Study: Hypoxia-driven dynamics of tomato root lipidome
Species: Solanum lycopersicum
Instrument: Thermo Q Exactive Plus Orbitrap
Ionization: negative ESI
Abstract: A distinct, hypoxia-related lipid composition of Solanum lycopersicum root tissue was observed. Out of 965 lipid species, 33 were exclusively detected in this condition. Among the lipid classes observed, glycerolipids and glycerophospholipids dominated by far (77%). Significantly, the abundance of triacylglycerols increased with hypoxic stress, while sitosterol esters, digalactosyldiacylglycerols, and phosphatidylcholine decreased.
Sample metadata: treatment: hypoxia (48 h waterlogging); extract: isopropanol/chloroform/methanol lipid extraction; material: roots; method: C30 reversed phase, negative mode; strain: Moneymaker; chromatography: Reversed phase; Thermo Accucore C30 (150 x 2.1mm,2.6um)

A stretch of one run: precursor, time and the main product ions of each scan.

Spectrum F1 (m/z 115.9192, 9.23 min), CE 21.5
VERY STRONG [50-100%]: [115.9193]
MEDIUM [5-20%]: [99.9242]

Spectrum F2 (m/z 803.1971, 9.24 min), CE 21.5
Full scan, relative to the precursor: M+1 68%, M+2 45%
VERY STRONG [50-100%]: [165.0396 239.0589 223.0278]
MEDIUM [5-20%]: [91.0206 420.1259 135.0346 121.9276]

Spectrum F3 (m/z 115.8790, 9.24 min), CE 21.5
VERY STRONG [50-100%]: [99.9243]
MEDIUM [5-20%]: [115.8820]

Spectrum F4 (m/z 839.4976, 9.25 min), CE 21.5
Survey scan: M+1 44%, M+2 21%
VERY STRONG [50-100%]: [839.4979]
MEDIUM [5-20%]: [93.2802]
WEAK [0-5%]: [71.1399 779.4989 71.1432 71.1358 93.2749 61.2705 146.5192 112.4495]

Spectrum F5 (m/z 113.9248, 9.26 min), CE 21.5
VERY STRONG [50-100%]: [113.9248 68.9941]
STRONG [20-50%]: [69.9975]
MEDIUM [5-20%]: [97.9297 70.9619]
WEAK [0-5%]: [70.9579 57.0330]

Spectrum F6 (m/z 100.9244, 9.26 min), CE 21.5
VERY STRONG [50-100%]: [100.9320]
STRONG [20-50%]: [100.9245 99.9243]
WEAK [0-5%]: [100.9625]

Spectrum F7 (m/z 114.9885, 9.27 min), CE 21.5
VERY STRONG [50-100%]: [99.9242]
STRONG [20-50%]: [68.9942]
MEDIUM [5-20%]: [97.9296]

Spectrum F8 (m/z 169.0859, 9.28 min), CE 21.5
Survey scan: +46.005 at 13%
VERY STRONG [50-100%]: [125.0959]
STRONG [20-50%]: [169.0861]
MEDIUM [5-20%]: [125.0590 54.0796 70.0876]

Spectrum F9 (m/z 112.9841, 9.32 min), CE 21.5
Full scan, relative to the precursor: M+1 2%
VERY STRONG [50-100%]: [68.9942]
MEDIUM [5-20%]: [112.9842]

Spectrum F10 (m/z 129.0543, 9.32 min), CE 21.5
VERY STRONG [50-100%]: [85.0278 129.0544 99.9245]
STRONG [20-50%]: [73.9086]

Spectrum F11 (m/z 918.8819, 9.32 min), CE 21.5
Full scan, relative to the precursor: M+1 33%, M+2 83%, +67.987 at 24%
VERY STRONG [50-100%]: [800.9266 450.7586 502.4028 556.4407 442.9404 326.2150 115.9189 338.0477 261.0445]
STRONG [20-50%]: [199.9926 444.7869]

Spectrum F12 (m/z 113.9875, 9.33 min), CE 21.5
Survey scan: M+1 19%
VERY STRONG [50-100%]: [68.9942 69.9975]
STRONG [20-50%]: [113.9876]
MEDIUM [5-20%]: [97.9297]

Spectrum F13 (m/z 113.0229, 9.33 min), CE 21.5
VERY STRONG [50-100%]: [68.9942]

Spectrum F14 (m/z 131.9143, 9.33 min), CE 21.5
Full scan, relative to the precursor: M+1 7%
VERY STRONG [50-100%]: [115.9192]
MEDIUM [5-20%]: [99.9244]
WEAK [0-5%]: [100.9322]

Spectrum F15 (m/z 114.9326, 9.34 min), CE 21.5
VERY STRONG [50-100%]: [114.9326 99.9242]
STRONG [20-50%]: [68.9942]
MEDIUM [5-20%]: [97.9300]
WEAK [0-5%]: [61.9065 66.9946 60.9137]

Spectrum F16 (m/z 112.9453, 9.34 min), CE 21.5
VERY STRONG [50-100%]: [68.9942]

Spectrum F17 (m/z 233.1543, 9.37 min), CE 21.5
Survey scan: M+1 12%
VERY STRONG [50-100%]: [233.1542]
MEDIUM [5-20%]: [70.5641]
WEAK [0-5%]: [70.5685 188.9420 69.8359 123.4098 51.1494 90.2226 63.7794 68.4093]

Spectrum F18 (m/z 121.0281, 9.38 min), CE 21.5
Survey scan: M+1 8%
VERY STRONG [50-100%]: [121.0281]
MEDIUM [5-20%]: [71.0789]
WEAK [0-5%]: [84.6697 97.3080 93.5923]

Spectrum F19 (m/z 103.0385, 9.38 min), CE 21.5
VERY STRONG [50-100%]: [68.9106]
STRONG [20-50%]: [57.0330 68.9064]
MEDIUM [5-20%]: [100.9244 103.0390 59.0487]
WEAK [0-5%]: [63.9202]

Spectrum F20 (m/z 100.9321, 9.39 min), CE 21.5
VERY STRONG [50-100%]: [100.9320]
WEAK [0-5%]: [71.1296 71.1254 83.5101 82.3766 52.7466 78.5090]

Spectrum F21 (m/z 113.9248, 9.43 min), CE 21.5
VERY STRONG [50-100%]: [68.9942 113.9248 69.9975]
MEDIUM [5-20%]: [97.9296]
WEAK [0-5%]: [54.9984]

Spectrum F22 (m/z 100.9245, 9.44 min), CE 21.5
VERY STRONG [50-100%]: [100.9321 100.9244]
STRONG [20-50%]: [99.9243]
WEAK [0-5%]: [101.0230]

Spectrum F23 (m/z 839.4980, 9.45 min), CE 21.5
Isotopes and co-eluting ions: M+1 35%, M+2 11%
VERY STRONG [50-100%]: [839.5013]
WEAK [0-5%]: [821.4543 294.7895 180.9160 61.9867 695.9201 58.8974 197.2114 111.1269 65.0508]

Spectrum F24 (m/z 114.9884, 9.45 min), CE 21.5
VERY STRONG [50-100%]: [99.9243]
STRONG [20-50%]: [68.9942]
MEDIUM [5-20%]: [97.9297]
WEAK [0-5%]: [98.1149 112.0262]

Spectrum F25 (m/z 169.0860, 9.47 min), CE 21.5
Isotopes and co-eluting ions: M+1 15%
VERY STRONG [50-100%]: [125.0956]
STRONG [20-50%]: [71.1387 169.0860]
MEDIUM [5-20%]: [71.1428 71.0485 104.8321 69.7959 91.7040 95.1619 69.2235 60.2323]

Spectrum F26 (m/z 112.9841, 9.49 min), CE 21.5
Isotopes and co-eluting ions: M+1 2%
VERY STRONG [50-100%]: [68.9942]
MEDIUM [5-20%]: [112.9841]

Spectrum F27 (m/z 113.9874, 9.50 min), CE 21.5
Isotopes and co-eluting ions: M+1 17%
VERY STRONG [50-100%]: [68.9942 69.9976]
STRONG [20-50%]: [113.9876]
MEDIUM [5-20%]: [97.9300]

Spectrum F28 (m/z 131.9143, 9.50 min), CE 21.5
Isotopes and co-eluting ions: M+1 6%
VERY STRONG [50-100%]: [115.9192]
MEDIUM [5-20%]: [99.9242]
WEAK [0-5%]: [100.9321]

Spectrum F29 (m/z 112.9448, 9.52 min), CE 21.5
VERY STRONG [50-100%]: [68.9942]

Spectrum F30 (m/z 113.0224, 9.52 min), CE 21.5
VERY STRONG [50-100%]: [68.9942]

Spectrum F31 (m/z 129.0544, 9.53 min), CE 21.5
VERY STRONG [50-100%]: [71.1379 71.1417]
STRONG [20-50%]: [85.0282 79.9602 110.2413 54.3092 106.5533]
MEDIUM [5-20%]: [50.8710 108.0278]

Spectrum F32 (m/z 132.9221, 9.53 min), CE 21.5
VERY STRONG [50-100%]: [115.9192]
MEDIUM [5-20%]: [132.9221 100.9320]
WEAK [0-5%]: [116.9194]

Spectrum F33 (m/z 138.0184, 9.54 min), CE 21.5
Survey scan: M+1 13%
VERY STRONG [50-100%]: [138.0183]
STRONG [20-50%]: [70.7599]
MEDIUM [5-20%]: [114.1051 53.2245 94.0871]
WEAK [0-5%]: [95.4185 67.4793]

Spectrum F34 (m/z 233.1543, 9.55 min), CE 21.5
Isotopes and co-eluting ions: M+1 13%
VERY STRONG [50-100%]: [233.1542]
WEAK [0-5%]: [188.9426 101.1115 77.0050 61.0876]

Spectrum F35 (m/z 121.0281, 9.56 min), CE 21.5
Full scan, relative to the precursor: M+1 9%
VERY STRONG [50-100%]: [121.0281]
STRONG [20-50%]: [70.2744]
WEAK [0-5%]: [85.4457 86.8253 51.2690]

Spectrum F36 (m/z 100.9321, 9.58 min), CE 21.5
VERY STRONG [50-100%]: [100.9321]
MEDIUM [5-20%]: [68.9207]
WEAK [0-5%]: [68.9165]

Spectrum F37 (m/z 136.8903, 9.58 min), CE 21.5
VERY STRONG [50-100%]: [136.8904]
MEDIUM [5-20%]: [70.9604 93.0330]
WEAK [0-5%]: [93.0443 50.9418 64.9498]

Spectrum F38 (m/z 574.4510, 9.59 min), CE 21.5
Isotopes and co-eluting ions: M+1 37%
VERY STRONG [50-100%]: [574.4509]
WEAK [0-5%]: [284.2436 549.0482 561.4020 306.8365 152.9498 263.7613]

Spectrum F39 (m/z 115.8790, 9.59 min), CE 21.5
VERY STRONG [50-100%]: [99.9242]
MEDIUM [5-20%]: [115.8816]

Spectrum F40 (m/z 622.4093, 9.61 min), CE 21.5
VERY STRONG [50-100%]: [622.4086]
STRONG [20-50%]: [353.3423]
WEAK [0-5%]: [576.3640 89.0229 268.0581 119.0335 179.0554 71.0123]

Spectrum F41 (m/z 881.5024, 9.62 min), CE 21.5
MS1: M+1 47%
VERY STRONG [50-100%]: [765.4202 241.0119 781.4097]
STRONG [20-50%]: [553.2803 741.3817 725.3923 391.2264 255.2326 736.4184 70.9939 211.1330 187.0960 227.1283]
MEDIUM [5-20%]: [451.2477]

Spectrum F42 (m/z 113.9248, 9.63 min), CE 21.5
VERY STRONG [50-100%]: [113.9248]
MEDIUM [5-20%]: [68.9942 69.9975 97.9298]
WEAK [0-5%]: [71.9115]

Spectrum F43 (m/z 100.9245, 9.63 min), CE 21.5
VERY STRONG [50-100%]: [100.9246]
WEAK [0-5%]: [83.9293]

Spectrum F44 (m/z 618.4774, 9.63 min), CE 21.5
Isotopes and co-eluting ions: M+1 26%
VERY STRONG [50-100%]: [618.4781]
WEAK [0-5%]: [550.3892 443.5016 306.0897 119.0841 352.1622 369.7772 214.9332 51.0704]

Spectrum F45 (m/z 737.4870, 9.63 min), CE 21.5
VERY STRONG [50-100%]: [279.2327]
MEDIUM [5-20%]: [278.2206 277.2172 737.4862 152.9945]
WEAK [0-5%]: [458.2673 82.0591 280.2260]

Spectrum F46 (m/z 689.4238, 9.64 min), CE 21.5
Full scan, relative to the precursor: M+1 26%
VERY STRONG [50-100%]: [112.9841]
MEDIUM [5-20%]: [68.9942 643.2832]

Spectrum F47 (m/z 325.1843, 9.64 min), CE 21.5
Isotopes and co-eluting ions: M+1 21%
VERY STRONG [50-100%]: [325.1842]
MEDIUM [5-20%]: [174.9545]
WEAK [0-5%]: [175.8654 131.8752 234.8860 108.9222 219.8515]

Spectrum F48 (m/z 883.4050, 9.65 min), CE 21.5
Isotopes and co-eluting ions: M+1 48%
VERY STRONG [50-100%]: [577.1855]
STRONG [20-50%]: [791.3943 533.1962]
MEDIUM [5-20%]: [270.9666 531.1815 288.9768 252.9557 551.2059 196.0373 219.1109 549.1889 277.2172]
WEAK [0-5%]: [579.1996 477.1703]

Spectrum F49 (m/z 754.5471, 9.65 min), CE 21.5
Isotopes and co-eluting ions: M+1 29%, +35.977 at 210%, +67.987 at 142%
VERY STRONG [50-100%]: [754.5503]
MEDIUM [5-20%]: [293.2116 667.4390 294.2167 391.2249]
WEAK [0-5%]: [295.2265 291.1974 389.2075 277.2169 113.0233 532.8068 152.9953 154.8737 279.2322]

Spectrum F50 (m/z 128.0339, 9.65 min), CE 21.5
VERY STRONG [50-100%]: [128.0339]
MEDIUM [5-20%]: [71.1365 99.9242 71.1401 71.1322]
WEAK [0-5%]: [61.6094]

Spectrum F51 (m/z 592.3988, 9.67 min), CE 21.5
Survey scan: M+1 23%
VERY STRONG [50-100%]: [592.3980]
STRONG [20-50%]: [367.3580]
MEDIUM [5-20%]: [224.0325]
WEAK [0-5%]: [152.9944 257.2129 243.8979]

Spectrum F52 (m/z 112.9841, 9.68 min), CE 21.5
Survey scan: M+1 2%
VERY STRONG [50-100%]: [68.9942]
MEDIUM [5-20%]: [112.9841]

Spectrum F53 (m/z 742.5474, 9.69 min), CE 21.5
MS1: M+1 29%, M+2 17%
VERY STRONG [50-100%]: [742.5550]
STRONG [20-50%]: [655.4340]
MEDIUM [5-20%]: [293.2122 377.2095 280.2359 113.0229 281.2390 279.2330 277.2174 152.9947]
WEAK [0-5%]: [269.2491 241.2170 395.2202 282.2415]

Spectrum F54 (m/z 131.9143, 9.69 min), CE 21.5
VERY STRONG [50-100%]: [115.9192]
MEDIUM [5-20%]: [99.9242 100.9321]

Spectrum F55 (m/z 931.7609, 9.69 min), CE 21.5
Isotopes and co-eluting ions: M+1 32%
VERY STRONG [50-100%]: [355.3216]

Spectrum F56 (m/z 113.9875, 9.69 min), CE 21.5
VERY STRONG [50-100%]: [68.9942 97.9297 69.9975]
MEDIUM [5-20%]: [113.9875]
WEAK [0-5%]: [89.0309 63.9454]

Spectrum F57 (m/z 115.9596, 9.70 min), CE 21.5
VERY STRONG [50-100%]: [99.9242]
MEDIUM [5-20%]: [115.9614]

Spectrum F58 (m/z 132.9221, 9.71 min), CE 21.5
VERY STRONG [50-100%]: [115.9193]
STRONG [20-50%]: [132.9221]
MEDIUM [5-20%]: [100.9321]
WEAK [0-5%]: [116.9195]

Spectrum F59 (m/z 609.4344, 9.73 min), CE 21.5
VERY STRONG [50-100%]: [522.3639]
STRONG [20-50%]: [152.9947]
MEDIUM [5-20%]: [521.3617 70.9624 58.0417]
WEAK [0-5%]: [78.9575 153.9974]

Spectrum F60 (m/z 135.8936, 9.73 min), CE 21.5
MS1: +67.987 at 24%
VERY STRONG [50-100%]: [135.8934]
MEDIUM [5-20%]: [69.9140 69.9098]
WEAK [0-5%]: [99.9237]

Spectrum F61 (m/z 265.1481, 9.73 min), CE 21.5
VERY STRONG [50-100%]: [265.1477]
WEAK [0-5%]: [112.9838 117.0330 150.9146 84.9882]

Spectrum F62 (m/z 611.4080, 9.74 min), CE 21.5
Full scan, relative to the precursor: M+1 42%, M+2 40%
VERY STRONG [50-100%]: [611.4159]
STRONG [20-50%]: [491.3801]
MEDIUM [5-20%]: [269.2164 521.1234 328.8222 61.9369]

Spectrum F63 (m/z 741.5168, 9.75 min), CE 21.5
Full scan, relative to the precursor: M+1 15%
VERY STRONG [50-100%]: [280.2363 279.2328 277.2172 281.2394]
STRONG [20-50%]: [275.2016 253.2177 282.2421 255.2323]
MEDIUM [5-20%]: [152.9943 283.2284 284.2318 251.2018 389.2109]
WEAK [0-5%]: [165.0181]

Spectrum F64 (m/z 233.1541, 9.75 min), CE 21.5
VERY STRONG [50-100%]: [233.1542]
WEAK [0-5%]: [188.9413 115.0023 201.9415 176.9417]

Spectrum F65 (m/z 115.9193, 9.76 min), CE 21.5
VERY STRONG [50-100%]: [115.9193]
MEDIUM [5-20%]: [99.9243]

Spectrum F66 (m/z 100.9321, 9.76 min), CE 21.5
VERY STRONG [50-100%]: [100.9320]
MEDIUM [5-20%]: [68.9329]
WEAK [0-5%]: [68.9287 83.9293]

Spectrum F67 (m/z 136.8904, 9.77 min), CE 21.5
VERY STRONG [50-100%]: [136.8904]
MEDIUM [5-20%]: [93.0332 70.9627]
WEAK [0-5%]: [93.0441 61.9983]

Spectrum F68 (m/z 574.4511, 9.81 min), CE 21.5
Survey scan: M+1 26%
VERY STRONG [50-100%]: [574.4509]
WEAK [0-5%]: [542.8652 264.1002]

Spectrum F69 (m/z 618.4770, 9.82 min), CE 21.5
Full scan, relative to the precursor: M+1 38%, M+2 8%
VERY STRONG [50-100%]: [618.4771]
WEAK [0-5%]: [506.0768 543.1622 217.1322 74.0530]

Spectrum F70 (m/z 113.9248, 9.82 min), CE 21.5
VERY STRONG [50-100%]: [113.9248]
STRONG [20-50%]: [68.9942]
MEDIUM [5-20%]: [69.9975 97.9298]
WEAK [0-5%]: [59.0485]

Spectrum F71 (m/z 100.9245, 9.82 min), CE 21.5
VERY STRONG [50-100%]: [100.9321]
STRONG [20-50%]: [99.9243 100.9245]
WEAK [0-5%]: [100.8979 100.9630]

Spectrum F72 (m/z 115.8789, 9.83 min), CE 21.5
VERY STRONG [50-100%]: [99.9242]
STRONG [20-50%]: [70.2570]

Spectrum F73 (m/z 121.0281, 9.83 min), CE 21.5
VERY STRONG [50-100%]: [121.0281]
STRONG [20-50%]: [69.9576]
MEDIUM [5-20%]: [69.9618]

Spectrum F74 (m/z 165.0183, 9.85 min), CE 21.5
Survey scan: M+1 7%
VERY STRONG [50-100%]: [121.0281]
STRONG [20-50%]: [165.0180]

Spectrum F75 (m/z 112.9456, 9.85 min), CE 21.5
VERY STRONG [50-100%]: [68.9942]

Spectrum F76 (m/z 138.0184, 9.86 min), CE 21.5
VERY STRONG [50-100%]: [138.0184]
MEDIUM [5-20%]: [108.0204]
WEAK [0-5%]: [119.9588]

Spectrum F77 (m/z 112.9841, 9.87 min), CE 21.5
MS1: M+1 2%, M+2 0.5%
VERY STRONG [50-100%]: [68.9942]
MEDIUM [5-20%]: [112.9841]

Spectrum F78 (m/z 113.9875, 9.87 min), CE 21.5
VERY STRONG [50-100%]: [68.9942 69.9976]
STRONG [20-50%]: [113.9875]
MEDIUM [5-20%]: [97.9299]
WEAK [0-5%]: [59.0488]

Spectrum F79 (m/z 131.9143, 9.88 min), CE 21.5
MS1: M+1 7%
VERY STRONG [50-100%]: [115.9192]
MEDIUM [5-20%]: [99.9242 100.9320]

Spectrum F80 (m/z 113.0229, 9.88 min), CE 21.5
VERY STRONG [50-100%]: [68.9942]

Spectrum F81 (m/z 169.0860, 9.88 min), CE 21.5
VERY STRONG [50-100%]: [125.0957]
STRONG [20-50%]: [169.0856]
MEDIUM [5-20%]: [71.0486 151.9596]

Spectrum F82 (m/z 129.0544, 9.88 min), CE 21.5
VERY STRONG [50-100%]: [99.9241 85.0280 129.0539 97.9297]

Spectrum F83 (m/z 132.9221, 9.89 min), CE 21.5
VERY STRONG [50-100%]: [115.9193]
STRONG [20-50%]: [132.9221]
MEDIUM [5-20%]: [100.9321]
WEAK [0-5%]: [116.9194]

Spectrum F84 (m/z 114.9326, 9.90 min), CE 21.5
VERY STRONG [50-100%]: [114.9326 99.9242]
STRONG [20-50%]: [68.9942]
MEDIUM [5-20%]: [97.9299]

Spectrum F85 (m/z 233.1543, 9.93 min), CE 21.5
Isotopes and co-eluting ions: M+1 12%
VERY STRONG [50-100%]: [233.1542]
WEAK [0-5%]: [124.8552 78.1060 69.9037 51.0262]

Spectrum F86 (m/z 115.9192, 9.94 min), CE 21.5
VERY STRONG [50-100%]: [115.9193]
MEDIUM [5-20%]: [99.9242]

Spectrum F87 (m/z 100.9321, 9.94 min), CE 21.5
VERY STRONG [50-100%]: [100.9321]
WEAK [0-5%]: [69.6935 69.6979]

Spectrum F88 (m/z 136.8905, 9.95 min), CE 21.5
VERY STRONG [50-100%]: [136.8904]
STRONG [20-50%]: [93.0330]
MEDIUM [5-20%]: [93.0440]
WEAK [0-5%]: [81.8717]

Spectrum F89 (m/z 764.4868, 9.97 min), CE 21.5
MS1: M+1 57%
VERY STRONG [50-100%]: [764.4874 279.2325 277.2178]
MEDIUM [5-20%]: [84.9452 548.2715]
WEAK [0-5%]: [225.2600 524.4188 203.8956 249.9324 92.9922 61.9012 67.0408]

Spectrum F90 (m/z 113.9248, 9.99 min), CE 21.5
VERY STRONG [50-100%]: [113.9247 68.9942 69.9975]
MEDIUM [5-20%]: [97.9296]

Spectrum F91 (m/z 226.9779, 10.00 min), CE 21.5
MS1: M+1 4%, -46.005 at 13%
VERY STRONG [50-100%]: [112.9841]
MEDIUM [5-20%]: [68.9943 71.1303]
